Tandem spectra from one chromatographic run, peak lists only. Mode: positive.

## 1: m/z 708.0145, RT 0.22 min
质荷比	相对强度
181.9593	0.043
185.0411	0.051
203.0537	0.039
208.9717	0.046
212.8533	0.036
219.0281	0.060
245.0525	0.176
246.0554	0.036
275.0615	0.045
281.0717	0.073
296.0686	0.035
305.0731	0.076
362.0974	0.054
365.1043	1.000
366.1053	0.183
367.0964	0.046
381.0824	0.138
425.1132	0.135
528.1294	0.035
543.1340	0.057
705.1862	0.088
706.1927	0.037

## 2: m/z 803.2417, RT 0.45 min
质荷比	相对强度
479.1367	0.021
481.1554	0.058
651.1724	0.024
801.2261	0.683
803.2412	1.000

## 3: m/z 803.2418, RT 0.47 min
质荷比	相对强度
153.0791	0.021
327.0726	0.016
410.1043	0.029
479.1393	0.025
481.1530	0.045
482.1578	0.017
519.1304	0.023
651.1641	0.018
671.1981	0.022
741.2101	0.015
801.2261	0.490
803.2420	1.000

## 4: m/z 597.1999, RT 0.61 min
质荷比	相对强度
141.0527	0.032
203.0531	0.032
303.1058	1.000
304.1092	0.130
317.0851	0.226

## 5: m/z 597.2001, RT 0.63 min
质荷比	相对强度
141.0523	0.034
303.1059	1.000
304.1086	0.120
317.0849	0.292
318.0887	0.043

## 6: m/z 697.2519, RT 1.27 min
质荷比	相对强度
331.1009	0.177
389.1435	1.000
390.1455	0.155

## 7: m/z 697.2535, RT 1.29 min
质荷比	相对强度
327.1445	0.031
331.1008	0.232
389.1423	1.000
390.1454	0.187
391.1483	0.034

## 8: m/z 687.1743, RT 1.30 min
质荷比	相对强度
147.0444	0.094
233.0275	0.042
287.1147	0.051
331.1008	1.000
332.1024	0.168
375.1275	0.197
376.1307	0.165
379.0636	0.059

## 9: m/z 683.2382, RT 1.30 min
质荷比	相对强度
147.0452	0.062
287.1111	0.041
329.1223	0.031
331.1013	0.433
373.1155	0.035
375.1265	1.000
376.1304	0.162
389.1430	0.054
622.0263	0.073

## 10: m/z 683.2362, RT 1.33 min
质荷比	相对强度
147.0432	0.116
313.1261	0.038
331.0998	0.528
332.1060	0.052
375.1259	1.000
376.1370	0.068
379.0611	0.048
389.1420	0.043
622.0273	0.208
623.0381	0.045

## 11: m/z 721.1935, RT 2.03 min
质荷比	相对强度
233.0275	0.100
365.1228	1.000
366.1245	0.207
367.1212	0.032
379.0625	0.208
380.0712	0.052
381.0984	0.030

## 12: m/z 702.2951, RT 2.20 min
质荷比	相对强度
131.0498	0.115
132.0563	0.033
163.0763	0.291
164.0800	0.048
293.1334	0.032
341.0228	0.032
343.1399	0.033
349.0905	0.034
365.1205	1.000
399.0992	0.037
644.0058	0.110

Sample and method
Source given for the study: food metagenome
MS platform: maXis
Run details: extract: ethanol; method: C18 RP-UHPLC, Bruker maXis Impact Q-TOF, positive mode LC-MS/MS; material: food and beverage
Study: Global Foodomics dataset 3500
Repository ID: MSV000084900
